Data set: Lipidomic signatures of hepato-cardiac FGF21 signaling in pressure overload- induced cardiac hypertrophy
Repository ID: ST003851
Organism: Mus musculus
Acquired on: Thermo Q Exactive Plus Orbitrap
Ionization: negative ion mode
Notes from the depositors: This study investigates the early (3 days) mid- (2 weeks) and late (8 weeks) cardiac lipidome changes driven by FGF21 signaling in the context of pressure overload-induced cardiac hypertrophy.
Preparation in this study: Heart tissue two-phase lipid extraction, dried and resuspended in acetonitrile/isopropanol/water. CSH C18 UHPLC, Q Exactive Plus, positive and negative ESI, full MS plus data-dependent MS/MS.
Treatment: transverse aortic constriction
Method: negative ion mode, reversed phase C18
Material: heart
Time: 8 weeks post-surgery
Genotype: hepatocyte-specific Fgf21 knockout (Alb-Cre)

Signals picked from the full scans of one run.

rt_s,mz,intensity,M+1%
1087,445.0122,5.8e4,-
1087,589.0321,5.7e4,-
1087,483.0091,6.6e4,-
1088,395.0356,5.7e4,-
1089,176.8585,3.0e5,-
1089,410.1626,2.2e5,-
1089,158.8920,2.0e5,-
1090,351.0093,1.0e5,-
1090,199.8502,9.2e4,-
1090,621.0386,7.2e4,-
1090,623.0543,6.3e4,-
1090,505.0120,6.0e4,-
1090,332.9985,5.9e4,-
1091,230.9881,7.3e4,-
1092,499.0409,5.9e4,-
1093,381.0203,6.0e4,-
1093,183.0085,6.0e4,-
1093,539.0352,5.8e4,-
1094,307.0026,7.4e4,-
1094,199.8501,7.2e4,-
1095,221.0242,6.6e4,-
1095,613.0508,6.1e4,-
1097,483.0458,6.0e4,-
1098,313.1761,7.0e4,-
1098,367.0205,5.9e4,-
1098,451.0031,5.8e4,-
1099,417.0175,6.0e4,-
1099,199.8503,8.2e4,-
1099,248.9957,6.3e4,-
1101,250.9949,1.2e5,-
1101,844.5966,7.2e4,-
1101,195.0067,6.2e4,-
1101,284.9972,6.1e4,-
1101,393.0203,6.1e4,-
1101,475.0224,5.8e4,-
1101,387.0269,1.0e5,-
1101,631.0417,7.4e4,-
1101,169.0071,6.8e4,-
1101,607.0597,6.0e4,-
1101,499.0208,5.7e4,-
